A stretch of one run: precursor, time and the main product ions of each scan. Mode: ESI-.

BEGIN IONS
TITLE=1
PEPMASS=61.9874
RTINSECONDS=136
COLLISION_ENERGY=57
52.635 1
61.987 100
END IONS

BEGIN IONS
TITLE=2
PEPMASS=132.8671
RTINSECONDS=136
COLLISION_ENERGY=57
63.494 7
65.311 6
74.077 7
84.213 6
96.243 7
118.468 7
132.867 100
END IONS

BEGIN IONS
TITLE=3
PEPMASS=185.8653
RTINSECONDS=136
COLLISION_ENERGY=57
61.987 25
79.353 13
122.295 16
139.872 100
142.657 18
157.883 95
168.518 15
179.453 14
END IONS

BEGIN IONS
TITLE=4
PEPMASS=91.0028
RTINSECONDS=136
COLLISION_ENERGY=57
51.981 92
57.898 92
61.027 84
63.954 90
71.095 89
80.007 85
84.006 100
84.867 90
END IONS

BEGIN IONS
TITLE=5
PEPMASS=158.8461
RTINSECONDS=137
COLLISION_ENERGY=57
54.409 5
73.945 6
110.123 6
112.506 5
134.795 5
158.846 100
END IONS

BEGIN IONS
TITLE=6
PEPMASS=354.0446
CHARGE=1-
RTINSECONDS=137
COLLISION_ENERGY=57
61.000 27
98.994 24
103.919 45
127.943 31
134.091 25
187.791 29
218.043 37
264.047 42
308.039 100
326.052 31
END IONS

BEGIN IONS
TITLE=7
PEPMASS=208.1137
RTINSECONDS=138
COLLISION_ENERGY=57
61.987 17
72.008 14
74.024 8
75.030 8
120.075 46
121.081 32
146.091 16
164.123 10
208.114 100
END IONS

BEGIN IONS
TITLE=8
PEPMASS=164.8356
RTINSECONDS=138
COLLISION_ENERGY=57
81.978 2
152.164 3
161.809 2
164.836 100
END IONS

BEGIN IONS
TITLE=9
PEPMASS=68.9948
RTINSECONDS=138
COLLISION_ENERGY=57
68.995 100
END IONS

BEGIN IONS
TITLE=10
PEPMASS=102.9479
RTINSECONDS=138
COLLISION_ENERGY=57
59.084 75
65.731 77
79.847 100
84.789 88
END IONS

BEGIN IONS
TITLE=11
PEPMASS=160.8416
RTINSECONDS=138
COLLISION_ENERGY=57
82.048 1
160.842 100
END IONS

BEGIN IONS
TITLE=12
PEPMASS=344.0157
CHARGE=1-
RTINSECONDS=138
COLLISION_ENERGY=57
153.137 48
196.035 40
250.745 48
298.009 100
END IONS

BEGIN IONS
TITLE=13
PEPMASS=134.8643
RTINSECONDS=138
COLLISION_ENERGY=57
80.050 4
100.139 5
116.080 5
130.035 4
134.865 100
END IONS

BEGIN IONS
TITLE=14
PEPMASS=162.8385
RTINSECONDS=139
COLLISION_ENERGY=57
52.062 1
162.839 100
END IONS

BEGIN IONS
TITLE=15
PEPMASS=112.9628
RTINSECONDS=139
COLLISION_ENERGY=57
68.995 100
END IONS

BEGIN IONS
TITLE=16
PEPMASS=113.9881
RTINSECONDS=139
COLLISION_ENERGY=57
51.310 43
59.555 40
62.720 41
68.995 100
69.998 89
END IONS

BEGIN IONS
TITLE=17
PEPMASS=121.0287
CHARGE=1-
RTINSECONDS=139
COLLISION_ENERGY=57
61.480 17
76.788 16
93.601 18
114.116 16
121.029 100
END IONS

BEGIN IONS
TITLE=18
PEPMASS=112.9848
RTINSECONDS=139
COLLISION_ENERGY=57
68.995 100
112.985 4
END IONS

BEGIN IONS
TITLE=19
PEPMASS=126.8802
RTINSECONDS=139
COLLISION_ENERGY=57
56.241 14
79.601 16
126.880 100
END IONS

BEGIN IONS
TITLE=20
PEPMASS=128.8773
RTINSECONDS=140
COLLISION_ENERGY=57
57.888 19
68.829 17
76.037 17
88.136 22
88.534 18
88.690 18
128.877 100
END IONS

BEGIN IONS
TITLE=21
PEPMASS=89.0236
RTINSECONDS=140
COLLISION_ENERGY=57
71.334 36
79.852 37
83.487 37
89.024 100
END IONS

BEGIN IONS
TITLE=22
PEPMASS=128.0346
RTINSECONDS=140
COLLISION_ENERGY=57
74.875 37
77.612 44
94.398 43
111.090 43
128.035 100
END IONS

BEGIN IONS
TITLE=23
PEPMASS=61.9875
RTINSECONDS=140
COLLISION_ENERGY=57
56.466 1
61.987 100
END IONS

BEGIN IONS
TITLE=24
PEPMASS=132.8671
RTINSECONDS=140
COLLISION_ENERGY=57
63.171 6
63.772 5
93.599 5
96.031 5
96.211 5
132.867 100
END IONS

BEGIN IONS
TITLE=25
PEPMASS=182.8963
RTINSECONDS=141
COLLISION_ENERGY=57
59.497 8
69.432 8
87.686 8
94.916 100
101.498 8
138.906 43
143.143 9
END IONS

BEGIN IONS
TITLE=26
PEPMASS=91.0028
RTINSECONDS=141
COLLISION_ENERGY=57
54.191 91
55.020 82
71.929 100
84.227 92
END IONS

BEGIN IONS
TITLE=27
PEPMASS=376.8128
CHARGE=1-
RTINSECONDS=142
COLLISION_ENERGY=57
106.012 47
219.080 54
257.204 52
258.822 100
302.810 74
END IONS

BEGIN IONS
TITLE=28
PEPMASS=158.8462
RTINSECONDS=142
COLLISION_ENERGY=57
61.446 12
97.201 14
100.046 12
158.846 100
END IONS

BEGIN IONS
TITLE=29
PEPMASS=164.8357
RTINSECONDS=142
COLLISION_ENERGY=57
106.019 3
128.843 3
134.425 3
164.836 100
END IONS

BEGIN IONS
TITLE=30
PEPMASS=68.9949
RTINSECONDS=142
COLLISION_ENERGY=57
54.173 4
61.993 3
68.995 100
END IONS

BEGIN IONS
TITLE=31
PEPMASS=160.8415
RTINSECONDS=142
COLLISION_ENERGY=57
71.083 1
107.033 1
160.842 100
END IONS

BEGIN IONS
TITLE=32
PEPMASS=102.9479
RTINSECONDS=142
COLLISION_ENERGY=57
50.503 55
63.367 64
70.958 62
76.958 68
81.181 60
87.924 100
95.566 57
98.182 56
END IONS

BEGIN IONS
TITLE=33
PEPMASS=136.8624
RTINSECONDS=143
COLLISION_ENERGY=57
57.909 6
92.919 57
93.034 8
106.109 7
136.862 100
END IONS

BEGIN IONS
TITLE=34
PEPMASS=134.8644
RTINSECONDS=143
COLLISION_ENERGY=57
53.033 2
53.987 2
62.065 2
62.077 2
68.992 2
73.958 2
73.975 2
75.009 2
76.966 2
77.916 2
83.886 2
84.004 2
92.887 2
94.949 2
98.896 2
120.904 2
122.045 2
132.878 2
134.865 100
END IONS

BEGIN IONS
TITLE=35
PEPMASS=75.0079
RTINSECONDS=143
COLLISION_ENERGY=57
54.615 18
63.346 20
75.008 100
75.012 24
END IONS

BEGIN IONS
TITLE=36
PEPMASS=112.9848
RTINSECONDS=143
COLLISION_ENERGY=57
68.995 100
112.985 4
END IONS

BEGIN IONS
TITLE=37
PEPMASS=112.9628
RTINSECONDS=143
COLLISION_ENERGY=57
68.995 100
END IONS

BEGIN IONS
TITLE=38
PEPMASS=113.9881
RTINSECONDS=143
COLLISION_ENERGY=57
55.153 43
68.995 100
69.998 96
71.780 42
87.469 48
105.602 49
END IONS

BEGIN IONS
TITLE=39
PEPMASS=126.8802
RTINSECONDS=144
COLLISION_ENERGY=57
55.894 15
103.947 20
126.880 100
END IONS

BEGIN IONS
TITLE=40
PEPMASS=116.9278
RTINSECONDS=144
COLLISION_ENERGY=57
64.611 6
73.029 7
99.925 81
109.254 5
116.928 100
END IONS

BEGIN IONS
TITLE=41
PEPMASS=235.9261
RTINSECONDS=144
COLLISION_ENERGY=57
54.929 71
80.260 67
136.670 100
175.058 66
END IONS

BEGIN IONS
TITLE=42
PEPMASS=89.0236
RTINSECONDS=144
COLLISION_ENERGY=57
58.353 34
60.339 30
89.023 100
END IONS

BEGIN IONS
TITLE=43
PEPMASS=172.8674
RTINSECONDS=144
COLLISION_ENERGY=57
76.969 9
78.982 6
81.904 7
128.877 89
130.912 8
151.027 7
154.947 100
END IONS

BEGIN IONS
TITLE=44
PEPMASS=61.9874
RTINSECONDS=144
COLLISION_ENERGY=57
53.954 1
54.072 1
61.987 100
END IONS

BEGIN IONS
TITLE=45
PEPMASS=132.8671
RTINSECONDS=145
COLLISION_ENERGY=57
80.978 2
111.871 2
132.867 100
END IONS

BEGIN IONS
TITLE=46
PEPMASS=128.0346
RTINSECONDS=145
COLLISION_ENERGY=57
78.672 25
128.035 100
END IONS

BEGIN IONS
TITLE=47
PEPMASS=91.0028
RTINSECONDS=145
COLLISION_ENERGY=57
61.732 95
64.981 100
77.204 91
END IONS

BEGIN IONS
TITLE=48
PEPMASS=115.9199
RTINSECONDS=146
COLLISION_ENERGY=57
76.958 4
99.925 79
115.920 100
END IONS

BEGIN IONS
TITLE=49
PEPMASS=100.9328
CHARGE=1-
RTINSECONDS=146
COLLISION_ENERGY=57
57.735 21
59.354 21
82.495 25
100.933 100
END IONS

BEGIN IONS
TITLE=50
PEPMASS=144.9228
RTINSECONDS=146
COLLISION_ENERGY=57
58.893 7
99.925 18
100.933 11
115.920 100
END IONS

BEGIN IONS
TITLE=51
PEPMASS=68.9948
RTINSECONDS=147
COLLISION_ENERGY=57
52.608 4
58.778 4
64.647 3
68.995 100
END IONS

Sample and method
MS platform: Thermo Q Exactive HF hybrid Orbitrap
Sample: run type: blank
Project: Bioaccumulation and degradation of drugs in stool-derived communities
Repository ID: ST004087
